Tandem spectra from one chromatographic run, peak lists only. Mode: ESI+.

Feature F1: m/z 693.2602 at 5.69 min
m/z (Th)  INTENSITY
125.0974  10
167.0910  14
290.1324  11
331.9103  11
351.1174  100
352.1239  34
365.1341  86
366.1410  39
367.1052  10
381.2416  14
383.1967  10
388.2141  10
395.2735  13
677.4432  10

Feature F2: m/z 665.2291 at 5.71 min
m/z (Th)  INTENSITY
105.0672  6
198.1367  6
337.1044  100
338.1061  9
340.2197  9
350.2376  6
351.1193  83
351.1759  7
352.1240  25
353.1240  10
353.1682  7
365.1263  7
663.3208  7
663.3413  7

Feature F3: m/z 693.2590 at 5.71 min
m/z (Th)  INTENSITY
105.0652  7
108.0926  7
134.1032  8
155.1116  7
222.1193  7
273.1609  7
351.1178  90
352.1237  15
361.1940  7
365.1349  100
366.1383  17
381.0963  9
453.3309  10
689.3979  8

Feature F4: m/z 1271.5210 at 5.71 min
m/z (Th)  INTENSITY
219.1161  16
529.2938  19
589.3210  11
972.4544  11
1031.4502  11
1032.4467  15
1091.4611  18
1092.4718  13
1151.4751  30
1152.4935  14
1211.5050  21
1212.5372  16
1267.5726  12
1271.5337  100

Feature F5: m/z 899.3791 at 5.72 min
m/z (Th)  INTENSITY
117.0699  11
159.1163  12
183.1149  9
197.1341  12
277.1974  14
337.2086  13
338.2259  15
419.2096  13
479.2328  26
600.2852  10
805.9671  9
849.3590  10
896.4401  9
899.3871  100

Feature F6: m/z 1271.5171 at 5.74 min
m/z (Th)  INTENSITY
167.0846  13
912.4312  17
971.4166  14
1031.4429  21
1032.4404  13
1091.4731  38
1092.4677  23
1151.4836  38
1152.4905  24
1153.5045  14
1211.5143  26
1212.5078  21
1268.5780  28
1271.5352  100

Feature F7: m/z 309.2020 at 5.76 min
m/z (Th)  INTENSITY
113.0969  4
123.0414  11
125.0942  5
177.1263  7
193.1201  100
194.1258  14
244.2016  4
263.2018  8
267.1575  13
275.1997  6
291.1963  9
292.1945  8
293.2035  8
307.1511  6

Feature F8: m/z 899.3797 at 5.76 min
m/z (Th)  INTENSITY
117.0678  8
165.0677  10
169.0963  10
183.1164  8
198.1255  8
245.1284  9
277.1932  17
278.1949  17
337.2166  9
505.0680  9
599.2886  12
895.5263  9
897.5580  8
899.3857  100

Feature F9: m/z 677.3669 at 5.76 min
m/z (Th)  INTENSITY
105.0322  5
149.0567  5
163.0758  7
167.0934  4
333.2012  12
337.1041  32
338.1046  8
365.1345  100
366.1365  22
422.2612  5
491.3142  6
659.3398  4
675.3873  7
677.3741  17

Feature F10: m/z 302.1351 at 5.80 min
m/z (Th)  INTENSITY
105.0325  29
113.0596  4
115.0384  5
141.0897  4
160.1310  4
163.0743  100
164.0777  14
167.1115  4
208.0670  4
216.0486  4
250.2222  4
261.1030  6
295.1350  4
298.9831  4

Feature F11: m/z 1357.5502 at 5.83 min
m/z (Th)  INTENSITY
134.1010  8
195.1134  8
555.3160  8
937.4162  9
1057.4673  10
1117.4872  8
1177.5070  12
1178.5125  13
1237.5172  25
1238.5388  16
1297.5531  20
1298.5498  18
1355.6407  10
1357.5637  100

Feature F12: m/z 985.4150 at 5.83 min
m/z (Th)  INTENSITY
91.0528  16
119.0844  16
131.0814  16
141.0673  18
159.0811  18
169.1001  17
171.1205  20
232.1141  16
363.2300  17
364.2438  18
506.2636  18
565.2731  18
745.3360  15
985.4229  100

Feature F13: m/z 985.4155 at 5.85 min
m/z (Th)  INTENSITY
121.0975  11
131.0852  13
143.0851  13
195.1135  12
208.1169  10
225.1669  13
247.1487  11
423.2502  12
565.2839  14
625.3021  21
671.4511  22
686.3149  11
904.4284  20
985.4282  100

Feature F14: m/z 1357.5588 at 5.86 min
m/z (Th)  INTENSITY
231.1213  10
556.3165  10
997.4415  11
1177.5134  25
1178.4878  15
1179.5162  14
1237.5277  29
1238.5232  14
1239.4899  16
1297.5376  39
1298.5540  28
1299.5474  14
1353.6101  17
1357.5690  100

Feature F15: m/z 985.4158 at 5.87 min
m/z (Th)  INTENSITY
133.0992  10
167.0888  13
195.1123  17
207.1147  11
219.1186  11
221.1346  13
303.2179  15
331.1539  11
363.2320  15
445.2452  13
671.4470  15
806.3570  11
904.4267  20
985.4240  100

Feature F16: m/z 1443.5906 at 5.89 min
m/z (Th)  INTENSITY
118.0692  12
159.1240  10
442.2544  11
521.3003  11
1203.5438  16
1323.5472  14
1324.5637  20
1325.5541  11
1383.5710  45
1384.5741  35
1385.6013  11
1438.7025  13
1441.6494  12
1443.6053  100

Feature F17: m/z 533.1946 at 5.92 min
m/z (Th)  INTENSITY
105.0331  18
163.0729  16
341.0673  3
362.1267  100
363.1311  18
364.1224  5
399.1111  5
503.1367  43
504.1382  10
505.1404  4
521.1479  4

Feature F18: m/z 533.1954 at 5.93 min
m/z (Th)  INTENSITY
105.0323  22
163.0759  13
164.0806  4
178.9960  5
355.2797  4
359.0789  4
362.1269  100
363.1316  16
364.1292  9
381.0913  5
399.1067  9
503.1363  37
504.1390  11
505.1575  5

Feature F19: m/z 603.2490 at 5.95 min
m/z (Th)  INTENSITY
125.0988  9
163.0821  11
164.0798  9
189.1760  11
225.1699  9
227.1302  14
243.1776  8
261.1092  100
262.1136  19
364.1853  9
365.1345  75
366.1361  32
509.2769  9
565.3635  10

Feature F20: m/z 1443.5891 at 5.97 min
m/z (Th)  INTENSITY
218.1108  12
298.1654  12
461.2863  16
1143.5048  13
1203.5277  12
1263.5442  12
1323.5665  24
1324.5787  13
1325.5580  21
1383.5818  43
1384.5873  37
1385.6090  19
1440.6602  13
1443.6038  100

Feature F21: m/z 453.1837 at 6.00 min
m/z (Th)  INTENSITY
121.0614  4
144.0832  4
166.0900  4
193.1230  4
199.1224  5
203.1181  5
210.1127  5
245.1438  4
250.0207  5
367.1732  4
369.6727  4
393.2162  4
399.2911  4
453.1849  100

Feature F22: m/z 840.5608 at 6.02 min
m/z (Th)  INTENSITY
97.0641  6
99.0426  6
215.1963  7
233.1856  13
322.1990  6
365.1428  8
386.6995  7
469.2905  8
495.3306  8
507.2709  8
514.2244  6
823.5297  8
824.5279  6
840.5672  100

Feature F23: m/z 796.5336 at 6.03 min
m/z (Th)  INTENSITY
95.0454  8
97.0993  7
121.0626  7
133.0822  8
233.1885  12
259.1600  8
321.1721  7
349.1448  7
362.1205  7
479.2377  7
717.4907  7
779.5091  19
780.5216  10
796.5443  100

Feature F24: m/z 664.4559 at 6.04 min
m/z (Th)  INTENSITY
121.0640  7
143.0781  7
149.1362  10
233.1889  7
241.1667  8
265.1595  9
362.1186  10
365.1333  67
366.1344  32
367.1444  9
370.0786  8
395.1668  7
647.4345  11
664.4603  100

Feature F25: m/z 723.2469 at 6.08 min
m/z (Th)  INTENSITY
105.0296  3
184.0739  4
381.1097  100
382.1130  26
383.1059  13
384.1151  5
535.3201  4

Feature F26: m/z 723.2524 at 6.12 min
m/z (Th)  INTENSITY
381.1091  100
382.1118  24
383.1124  12

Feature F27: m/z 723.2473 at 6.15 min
m/z (Th)  INTENSITY
173.1352  4
210.1687  5
227.1231  7
313.2030  4
365.1313  9
373.8208  4
381.1097  100
382.1118  34
383.1092  17
552.2643  4
589.5839  4
633.3613  4
688.4741  5
720.4656  4

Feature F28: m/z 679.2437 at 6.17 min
m/z (Th)  INTENSITY
164.0764  3
337.1032  40
338.1075  10
365.1336  100
366.1373  26

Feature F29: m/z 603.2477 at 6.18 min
m/z (Th)  INTENSITY
95.0511  12
130.0817  7
163.0751  7
175.1079  9
261.1098  35
262.1125  9
321.2330  9
343.1513  9
365.1342  100
366.1389  41
503.2599  7
514.1968  7
565.3289  9
567.2971  8

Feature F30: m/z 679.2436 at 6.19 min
m/z (Th)  INTENSITY
107.0851  3
163.0757  4
319.1834  4
333.1629  4
335.2087  3
337.1028  42
337.1973  4
338.1043  8
338.2100  3
365.1349  100
366.1378  24
367.1426  7

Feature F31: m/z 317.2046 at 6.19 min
m/z (Th)  INTENSITY
95.0838  7
105.0314  31
111.1136  12
123.0812  7
125.1291  11
149.0587  55
150.0635  11
161.1303  10
165.1563  11
171.0981  8
179.1777  7
239.1946  12
263.2390  18
317.2071  100

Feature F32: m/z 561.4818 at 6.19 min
m/z (Th)  INTENSITY
105.0673  4
123.1198  6
145.0981  5
191.1391  4
261.1031  5
263.2794  4
265.2055  5
269.2420  4
343.2422  4
373.2982  5
413.7418  4
527.3586  4
543.4724  7
561.4843  100

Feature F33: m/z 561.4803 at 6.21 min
m/z (Th)  INTENSITY
95.0852  6
105.0699  5
109.0990  5
121.1085  4
133.0967  4
145.0979  5
261.1042  6
307.2627  4
337.1025  4
379.3300  4
433.4033  4
499.3252  5
543.4823  7
561.4854  100

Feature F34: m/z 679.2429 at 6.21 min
m/z (Th)  INTENSITY
105.0306  3
227.1234  3
337.1046  54
337.2093  4
338.1059  13
365.1344  100
366.1382  30
367.1400  5
659.4620  3
676.4031  4
677.4280  5

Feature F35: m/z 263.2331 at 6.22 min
m/z (Th)  INTENSITY
105.0689  6
133.0971  13
135.1125  6
137.0406  6
152.9745  6
163.1477  9
175.1493  6
189.1597  6
190.1642  7
241.1075  6
245.2228  30
246.2275  8
261.1067  100
263.2341  44

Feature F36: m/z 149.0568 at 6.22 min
m/z (Th)  INTENSITY
93.0709  7
105.0318  39
106.0362  13
115.9613  6
127.0541  7
149.0588  100

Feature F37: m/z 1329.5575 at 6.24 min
m/z (Th)  INTENSITY
527.3287  13
587.3389  13
910.4235  15
1089.4973  24
1090.4790  14
1150.5151  16
1209.5283  30
1269.5624  37
1270.5494  23
1273.5597  13
1324.6312  14
1325.5977  16
1326.6179  15
1329.5743  100

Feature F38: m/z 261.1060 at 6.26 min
m/z (Th)  INTENSITY
113.0596  7
118.9196  6
139.1130  6
147.1204  7
158.1071  7
162.1272  7
191.1390  6
193.1259  6
203.0644  6
206.1243  6
222.1253  7
245.2255  7
259.0982  10
261.1084  100

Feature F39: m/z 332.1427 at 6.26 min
m/z (Th)  INTENSITY
105.0326  31
106.0339  5
111.0833  4
113.9747  4
143.0399  4
149.0583  100
150.0630  15
165.0566  5
181.1203  4
215.0241  4
223.1220  4
236.1662  4
295.1896  4
299.2272  4

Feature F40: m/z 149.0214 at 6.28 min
m/z (Th)  INTENSITY
93.0344  2
94.0358  1
104.0710  1
105.0339  3
106.0354  1
114.9722  1
121.0279  16
122.0307  2
149.0229  100

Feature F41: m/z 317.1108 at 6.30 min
m/z (Th)  INTENSITY
96.0852  6
105.0321  25
106.0350  14
139.0130  7
149.0586  100
150.0624  9
197.0069  5
205.0725  6
224.1062  6
231.2155  6
232.0476  5
253.1145  5
264.2448  6
297.0672  9

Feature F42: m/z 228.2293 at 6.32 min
m/z (Th)  INTENSITY
96.9563  4
104.9980  4
116.1086  4
134.9750  5
137.0943  4
143.9641  4
149.0584  11
169.1041  4
186.1149  5
191.1500  4
195.1176  5
207.1103  4
226.1794  4
228.2306  100

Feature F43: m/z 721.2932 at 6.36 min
m/z (Th)  INTENSITY
143.1043  8
184.0746  10
190.1290  8
211.1488  11
243.0940  10
335.2692  8
365.1337  66
366.1382  12
379.1484  100
380.1522  19
381.1096  11
682.2955  9
702.3967  10
719.4423  18

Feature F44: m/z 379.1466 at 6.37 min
m/z (Th)  INTENSITY
98.1010  4
134.1056  4
150.0666  5
215.2546  4
261.1802  5
283.1212  4
318.7112  5
319.2223  10
332.0768  4
337.1073  7
341.2014  5
357.7113  6
377.2690  4
379.1495  100

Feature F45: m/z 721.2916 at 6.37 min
m/z (Th)  INTENSITY
95.0512  15
227.1313  14
239.1055  9
335.1926  10
365.1336  100
366.1382  20
379.1496  88
380.1571  21
381.1132  11
685.4719  11
703.4154  14
705.4733  10
706.4825  12
719.4654  12

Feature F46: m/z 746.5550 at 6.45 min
m/z (Th)  INTENSITY
125.0944  12
143.0837  12
193.1205  12
267.1582  11
385.3167  13
433.2484  14
437.1470  12
475.1768  11
581.7605  13
729.5403  21
730.5390  13
743.4154  15
744.5487  21
746.5583  100

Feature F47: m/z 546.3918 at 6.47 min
m/z (Th)  INTENSITY
119.0808  15
135.0798  17
177.1100  15
221.1429  16
227.1342  17
245.1364  14
291.2282  11
337.1060  15
338.1088  12
403.2312  34
451.3219  15
458.7740  13
529.3703  100
530.3712  35

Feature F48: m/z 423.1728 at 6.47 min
m/z (Th)  INTENSITY
106.0354  5
167.0858  5
187.0709  5
274.1543  5
301.1385  7
307.2557  5
318.1966  5
353.1870  8
401.1648  5
406.2620  5
407.3387  6
420.2756  9
421.2821  13
423.1745  100

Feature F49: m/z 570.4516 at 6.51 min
m/z (Th)  INTENSITY
133.0400  34
177.0464  27
221.0601  45
232.9805  25
239.0459  24
265.0734  35
369.1065  24
551.2164  48
552.2211  24
553.1791  26
553.2313  100
554.2335  35
555.2382  31
568.2373  57

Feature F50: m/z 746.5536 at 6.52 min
m/z (Th)  INTENSITY
132.9902  37
213.0084  19
270.8504  17
400.9323  18
483.0215  100
484.0266  26
546.9410  23
727.9950  26
729.0233  61
730.0355  30
743.9421  20
744.0118  28
744.8994  20
745.0191  21

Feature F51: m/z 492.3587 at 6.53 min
m/z (Th)  INTENSITY
125.0057  20
148.9212  13
176.9837  13
220.9800  12
383.9690  16
392.4725  13
458.0490  14
461.5067  16
483.5089  100
484.0033  51
484.5128  25
485.9786  16
486.4790  18
486.9745  17

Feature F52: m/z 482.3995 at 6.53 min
m/z (Th)  INTENSITY
132.9899  23
176.9872  19
209.9679  14
220.9784  10
242.9743  13
271.0668  12
282.9736  52
352.9678  11
356.7629  8
383.9678  22
449.9797  9
463.0341  10
465.0478  100
466.0528  47

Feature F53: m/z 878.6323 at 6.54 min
m/z (Th)  INTENSITY
180.9920  40
204.9556  43
222.9877  40
242.2964  40
259.0147  41
364.8758  48
440.9175  40
443.4878  43
445.2893  40
532.9286  54
664.1841  44
713.4954  46
860.9982  100
874.8124  40

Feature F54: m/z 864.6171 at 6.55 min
m/z (Th)  INTENSITY
250.9603  47
306.9580  49
308.9679  100
337.0388  54
348.7749  44
395.9220  44
408.7260  46
558.5273  47
629.4572  46
846.9941  56
847.9858  68
860.9276  71
860.9938  53
862.0015  70

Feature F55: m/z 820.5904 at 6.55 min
m/z (Th)  INTENSITY
176.9855  60
233.9821  31
301.0575  48
440.9424  41
454.9790  30
634.9390  33
683.9359  31
803.0090  100
804.0033  43
816.8795  31
817.0074  43
818.0075  71
818.8141  31
818.9974  68

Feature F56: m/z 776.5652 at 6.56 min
m/z (Th)  INTENSITY
129.9828  32
132.9914  83
176.9860  51
222.9948  48
264.9781  68
271.0695  57
272.0684  32
308.9690  41
315.0674  36
432.9854  32
759.0076  100
760.0131  45
773.0081  87
774.0131  70

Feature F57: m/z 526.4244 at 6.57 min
m/z (Th)  INTENSITY
130.9931  15
132.9894  30
176.9837  20
183.0747  14
220.9806  18
226.9668  34
308.9790  14
326.9672  41
364.8725  33
507.0087  41
508.0229  16
509.0440  100
510.0453  28
511.0509  19

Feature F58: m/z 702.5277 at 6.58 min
m/z (Th)  INTENSITY
104.9598  14
132.9901  23
162.9606  33
163.9602  12
220.9824  19
271.0708  13
315.0745  18
336.8655  12
342.9095  32
364.8763  88
447.0534  12
685.0214  100
686.0270  25
698.9436  12

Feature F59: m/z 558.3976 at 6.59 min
m/z (Th)  INTENSITY
101.9936  30
132.9899  100
162.9585  25
176.9839  19
226.9648  27
244.9633  42
271.0599  20
458.4594  21
507.0078  30
525.9993  25
527.4973  26
549.4991  92
550.0018  64
550.4959  21

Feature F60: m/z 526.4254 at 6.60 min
m/z (Th)  INTENSITY
132.9907  37
176.9855  33
183.0809  10
220.9811  17
226.9644  9
238.9754  10
242.9776  12
315.0638  23
326.9692  38
327.9720  14
364.8738  14
509.0440  100
510.0419  26
511.0467  10

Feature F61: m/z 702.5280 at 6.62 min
m/z (Th)  INTENSITY
104.9575  9
132.9913  18
162.9587  18
271.0710  9
315.0616  9
343.8990  8
364.8755  45
502.9495  9
503.9489  8
666.9675  10
685.0232  100
685.9576  8
686.0185  36
687.0235  11

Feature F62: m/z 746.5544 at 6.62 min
m/z (Th)  INTENSITY
132.9908  41
226.9636  14
246.9150  9
264.9709  11
272.0782  13
308.9705  10
396.9591  12
546.9367  11
547.9465  11
729.0196  100
730.0175  28
731.0204  10
744.0123  17
744.8954  10

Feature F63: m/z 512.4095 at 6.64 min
m/z (Th)  INTENSITY
132.9902  27
169.0713  10
176.9855  30
220.9786  18
242.9787  7
257.0670  9
301.0589  13
326.9669  30
405.9608  7
414.4697  12
414.9612  8
495.0366  100
496.0393  38
509.0309  9

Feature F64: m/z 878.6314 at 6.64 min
m/z (Th)  INTENSITY
88.9996  18
118.9631  17
125.0056  26
130.9784  19
168.9686  17
176.9877  21
182.9865  28
352.9423  21
386.8392  19
861.0046  100
862.0015  50
862.9911  20
876.8489  22
876.9031  30

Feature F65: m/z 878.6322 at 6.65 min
m/z (Th)  INTENSITY
109.0221  28
111.0004  21
132.9898  37
136.9646  24
176.9839  64
222.9965  21
227.0750  28
315.0699  31
364.9287  23
403.0481  22
685.0533  28
861.0076  100
862.0127  39
863.0103  25

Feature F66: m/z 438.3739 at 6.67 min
m/z (Th)  INTENSITY
132.9908  26
133.9929  4
150.9944  4
176.9853  17
194.9869  6
220.9816  11
227.0735  6
238.9789  71
239.9814  12
240.9864  4
242.9760  5
421.0531  100
422.0544  32
423.0563  9

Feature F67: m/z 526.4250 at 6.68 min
m/z (Th)  INTENSITY
132.9909  17
133.9926  6
176.9859  15
183.0816  5
220.9810  12
271.0713  14
308.9731  6
315.0654  8
326.9673  53
327.9696  11
509.0429  100
510.0432  34
511.0475  10
512.0535  6

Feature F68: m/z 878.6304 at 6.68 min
m/z (Th)  INTENSITY
132.9892  59
177.9436  28
212.8578  34
315.0544  28
367.9918  25
567.8427  24
588.9590  25
670.5047  24
679.9296  29
734.6894  30
860.9964  50
862.0089  100
875.8984  35
876.6892  24

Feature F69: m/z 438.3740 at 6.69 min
m/z (Th)  INTENSITY
132.9912  21
176.9860  22
183.0839  6
220.9805  10
227.0755  8
238.9781  69
239.9832  10
240.9859  6
315.0635  9
326.9760  5
377.0725  6
421.0530  100
422.0541  35
423.0511  9

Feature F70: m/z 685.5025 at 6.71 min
m/z (Th)  INTENSITY
132.9917  85
176.9866  46
220.9800  45
264.9734  29
272.0753  19
308.9703  31
315.0642  55
316.0646  34
397.9738  20
413.0787  20
414.9472  30
502.9507  100
597.0236  20
682.9470  21

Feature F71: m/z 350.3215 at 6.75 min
m/z (Th)  INTENSITY
85.0450  4
99.0436  5
127.0560  7
132.9922  9
150.9885  100
151.9914  9
163.0361  5
168.9818  5
183.0805  12
273.0563  5
282.9608  5
333.0649  29
334.0598  13
335.0861  5

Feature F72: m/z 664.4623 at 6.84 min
m/z (Th)  INTENSITY
184.0721  6
311.2451  4
325.1979  5
349.2043  4
365.1307  7
400.2099  4
413.3780  4
643.4949  4
649.4180  4
660.5139  11
661.4719  6
661.5169  15
662.4257  5
664.4668  100

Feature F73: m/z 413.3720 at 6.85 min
m/z (Th)  INTENSITY
97.0640  8
105.0673  15
155.0892  8
159.1151  9
163.1109  11
200.1539  8
213.1596  9
241.1896  9
243.2053  9
255.2113  11
395.3652  60
396.3632  18
411.3630  10
413.3762  100

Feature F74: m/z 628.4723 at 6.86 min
m/z (Th)  INTENSITY
133.1030  11
136.1230  11
159.1161  12
163.0664  11
173.1303  13
215.1786  14
254.2003  10
269.2255  9
337.1038  17
351.8430  10
395.3583  26
413.3761  100
414.3806  29
431.3825  24

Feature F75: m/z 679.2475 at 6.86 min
m/z (Th)  INTENSITY
124.9964  5
126.1036  3
163.0769  3
163.1083  3
164.1179  3
211.1468  3
243.1402  5
282.9905  3
337.1043  43
338.1019  18
365.1331  100
366.1373  26
547.3704  4
635.4415  3

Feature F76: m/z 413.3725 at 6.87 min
m/z (Th)  INTENSITY
121.1041  10
131.0824  9
159.1148  15
201.1644  19
247.2403  16
255.2106  17
379.3349  10
380.2249  12
395.3643  77
396.3646  29
397.3709  13
399.3271  10
411.2268  14
413.3759  100

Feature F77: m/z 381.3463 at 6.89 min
m/z (Th)  INTENSITY
95.0879  12
97.0992  10
107.0853  9
133.0980  8
145.0996  18
159.1171  10
163.1412  7
196.1279  9
256.2074  9
261.2523  14
269.2252  10
287.2719  9
379.2597  6
381.3499  100

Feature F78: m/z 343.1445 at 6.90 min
m/z (Th)  INTENSITY
105.0322  44
163.0737  100
164.0802  18
189.0062  5
195.0479  5
197.1973  5
201.1620  5
209.0774  5
263.2337  5
268.1628  5
271.1402  5
278.0819  5
293.2071  5
307.2600  7

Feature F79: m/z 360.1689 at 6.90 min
m/z (Th)  INTENSITY
105.0319  36
106.0389  5
107.0367  4
163.0742  100
164.0754  12

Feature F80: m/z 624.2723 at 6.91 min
m/z (Th)  INTENSITY
105.0326  26
106.0328  19
135.0071  8
162.1498  7
163.0737  100
164.0760  9
221.1141  13
227.1578  11
311.2562  11
337.1007  19
369.1308  22
427.1731  11
435.3132  8
621.4252  8

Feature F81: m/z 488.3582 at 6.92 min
m/z (Th)  INTENSITY
97.0639  18
119.0886  8
173.1297  10
193.0124  8
233.0750  8
292.2692  8
317.1721  8
354.1736  8
357.1920  12
366.7083  9
380.2555  9
443.3494  9
468.3815  19
488.3623  100

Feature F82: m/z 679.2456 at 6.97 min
m/z (Th)  INTENSITY
121.0999  4
135.1138  4
142.0717  4
163.0731  5
185.0886  5
209.9874  4
227.1243  5
337.1033  57
338.1058  15
362.6924  4
365.1335  100
366.1384  32
367.1389  8
498.4041  4

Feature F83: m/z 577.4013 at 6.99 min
m/z (Th)  INTENSITY
121.1006  19
133.0970  14
149.0586  21
261.1116  19
285.1746  16
337.1010  32
338.1077  17
365.1318  36
366.1331  24
367.2123  16
397.3455  78
398.3478  38
415.3547  25
575.4134  100

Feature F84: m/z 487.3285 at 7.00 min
m/z (Th)  INTENSITY
95.0863  14
149.1339  13
225.1255  16
261.1035  19
285.1802  17
315.1581  20
315.1899  20
323.1030  20
374.7483  14
428.3220  15
441.3395  21
467.3893  34
469.3260  100
470.3290  17

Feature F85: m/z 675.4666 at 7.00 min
m/z (Th)  INTENSITY
133.0841  6
149.0592  4
163.0744  10
337.1034  44
338.1082  7
343.1488  10
365.1353  100
365.1805  4
366.1394  17
621.4756  5
657.4507  6
667.4778  5
673.4308  6
675.4760  22

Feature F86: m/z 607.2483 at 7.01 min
m/z (Th)  INTENSITY
105.0329  42
106.0363  11
109.1017  8
112.0852  9
149.0192  11
163.0746  100
164.0745  19
221.1111  10
245.1404  8
267.1565  14
295.1354  8
365.1338  20
427.1610  12
445.3621  25

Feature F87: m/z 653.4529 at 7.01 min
m/z (Th)  INTENSITY
133.0853  5
163.0712  5
177.1118  5
227.1294  4
307.1794  4
337.1024  100
338.1067  31
339.1073  4
365.1373  6
483.3732  9
644.9458  7
645.4424  4
651.4214  6
653.4620  38

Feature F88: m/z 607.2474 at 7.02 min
m/z (Th)  INTENSITY
105.0330  40
146.0997  7
163.0743  100
164.0768  21
221.1164  14
262.1145  5
365.1345  14
366.1402  19
367.1311  6
393.3423  6
395.3641  10
411.3604  5
445.3665  6
605.3939  9

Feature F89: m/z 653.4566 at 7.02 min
m/z (Th)  INTENSITY
102.0628  5
133.0849  12
177.1072  7
227.1272  8
245.1361  5
337.1044  100
338.1070  22
339.1091  9
365.1355  11
483.3630  15
509.3261  5
644.9515  7
651.4310  5
653.4638  39

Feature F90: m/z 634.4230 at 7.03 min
m/z (Th)  INTENSITY
102.0628  10
289.1745  10
337.1049  20
338.1085  24
356.7153  9
443.3439  9
460.3338  14
622.9294  14
631.2408  28
631.4479  100
631.9479  97
632.2524  15
632.4536  36
634.4285  56

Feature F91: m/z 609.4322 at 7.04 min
m/z (Th)  INTENSITY
105.0319  8
133.0842  19
145.0978  7
163.0729  20
221.1139  7
267.1552  11
365.1297  7
377.2197  6
395.3650  100
396.3669  43
411.3560  7
447.3783  7
603.3872  8
609.4352  82

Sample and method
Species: Homo sapiens
Instrument: maXis
Sample: material: skin swab
Title: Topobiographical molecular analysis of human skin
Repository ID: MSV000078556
